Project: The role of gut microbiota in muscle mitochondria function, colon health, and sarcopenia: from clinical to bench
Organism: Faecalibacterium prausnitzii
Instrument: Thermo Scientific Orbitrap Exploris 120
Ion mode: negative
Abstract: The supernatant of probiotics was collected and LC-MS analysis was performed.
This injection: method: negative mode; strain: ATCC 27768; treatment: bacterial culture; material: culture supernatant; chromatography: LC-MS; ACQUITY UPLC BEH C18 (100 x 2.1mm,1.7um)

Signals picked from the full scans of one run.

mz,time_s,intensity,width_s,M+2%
310.1,122,3.1e5,14,-
138.0,122,1.6e5,5,-
469.2,122,1.5e5,8,-
110.0,122,1.5e5,8,-
638.3,122,1.5e5,7,-
96.0,122,1.2e5,3,-
175.1,123,2.1e6,5,-
442.1,123,1.8e6,3,30
538.4,123,9.7e5,5,-
444.1,123,7.4e5,3,-
300.2,123,6.4e5,6,-
701.4,123,3.0e5,4,-
466.2,123,1.5e5,9,-
689.4,123,1.4e5,3,-
157.0,123,1.3e5,9,-
602.3,123,1.2e6,3,-
761.4,123,7.0e5,3,-
202.1,123,6.9e5,7,-
729.4,123,5.4e5,3,-
780.5,123,4.2e5,3,-
197.0,123,3.7e5,7,-
121.0,123,2.9e5,36,-
622.3,123,2.4e5,5,-
614.3,123,1.7e5,3,-
140.0,123,1.4e5,9,-
188.1,124,2.0e6,3,-
709.4,124,1.9e6,3,-
195.1,124,3.4e5,5,-
206.1,124,2.4e5,5,-
737.4,124,2.2e5,5,-
530.3,124,1.9e5,4,-
490.2,124,1.9e5,5,-
165.0,124,1.4e5,6,-
364.2,125,1.2e6,3,-
173.1,125,9.3e5,5,-
256.1,125,8.9e5,3,-
143.0,125,6.6e5,5,-
399.1,125,6.0e5,3,-
234.0,125,3.3e5,3,-
224.0,125,3.2e5,3,-
